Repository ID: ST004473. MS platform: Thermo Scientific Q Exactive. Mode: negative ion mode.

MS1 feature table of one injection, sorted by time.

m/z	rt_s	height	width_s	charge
768.667	386	6.7e4	48	-
464.486	386	4.7e4	7	-
483.985	386	4.5e4	13	-
106.041	387	3.4e5	9	-
118.041	387	3.1e5	53	-
587.995	387	8.4e4	39	-
168.136	387	8.3e4	50	-
747.670	387	5.3e4	9	-
876.004	387	5.2e4	66	-
121.053	387	4.5e4	32	-
658.666	389	1.2e5	46	-
589.992	389	7.1e4	36	-
187.039	389	5.8e4	52	-
323.011	389	4.8e4	47	-
182.002	389	4.4e4	13	-
183.061	390	2.7e5	52	-
372.304	390	6.7e4	128	-
495.662	390	6.6e4	26	-
917.012	390	5.5e4	14	-
152.035	390	4.6e4	10	-
319.241	390	3.9e4	24	-
179.094	391	6.9e4	19	-
218.934	391	5.6e4	37	-
148.952	391	5.5e4	39	-
193.893	391	4.8e4	87	-
312.909	391	4.6e4	19	-
942.680	393	6.4e4	37	-
89.043	393	5.4e4	34	-
205.039	393	4.4e4	7	-
215.071	394	1.2e5	22	-
393.278	394	1.0e5	114	-
691.339	394	6.0e4	40	-
217.067	394	4.1e4	12	-
137.083	397	1.3e5	23	-
207.044	397	4.9e4	10	-
108.057	397	4.2e4	14	-
165.078	399	3.7e5	21	-
293.176	399	1.3e5	40	-
424.991	399	4.8e4	19	-
143.071	399	4.6e4	11	-
704.500	399	4.3e4	6	-
141.030	400	6.8e4	13	-
106.041	401	4.1e5	6	-
728.671	401	8.8e4	22	-
251.115	401	7.5e4	21	-
817.675	401	6.7e4	7	-
945.510	403	8.3e4	26	-
533.660	403	5.2e4	7	-
183.999	403	4.5e4	19	-
392.984	404	8.1e4	9	-
221.041	404	7.4e4	44	-
694.335	404	6.9e4	73	-
494.483	404	6.9e4	13	-
89.942	404	4.8e4	39	-
800.674	406	1.3e5	34	-
980.678	406	7.6e4	36	-
919.506	406	7.3e4	20	-
440.482	406	7.0e4	73	-
499.988	406	6.4e4	11	-
979.347	407	9.2e4	29	-
924.346	407	8.1e4	30	-
918.508	407	7.5e4	31	-
624.662	407	6.2e4	24	-
917.011	407	6.1e4	11	-
219.141	407	5.5e4	43	-
893.005	407	5.3e4	11	-
462.489	407	4.4e4	13	-
442.659	409	6.6e4	10	-
943.512	409	5.6e4	20	-
328.479	409	5.0e4	10	-
85.029	409	4.5e4	17	-
106.041	411	3.4e5	6	-
296.617	411	1.3e5	7	-
675.003	411	9.4e4	76	-
194.976	411	7.3e4	80	-
221.053	411	6.1e4	24	-
787.666	411	5.9e4	20	-
179.035	411	4.6e4	7	-
426.323	413	2.1e5	60	-
241.031	413	1.7e5	14	-
803.337	413	1.3e5	27	-
149.024	413	9.8e4	37	-
945.509	413	8.7e4	10	-
732.666	413	7.5e4	31	-
478.660	413	6.4e4	7	-
243.028	413	5.7e4	11	-
496.328	414	2.0e5	26	-
482.654	414	1.3e5	33	-
587.994	414	1.3e5	20	-
606.328	414	1.2e5	34	-
657.335	414	9.6e4	54	-
623.331	414	9.2e4	26	-
925.678	414	8.9e4	72	-
748.999	414	8.3e4	16	-
555.322	414	8.1e4	53	-
982.009	414	6.7e4	31	-
553.325	416	2.5e5	39	-
481.989	416	1.9e5	39	-
875.338	416	8.8e4	29	-
944.513	416	8.4e4	23	-
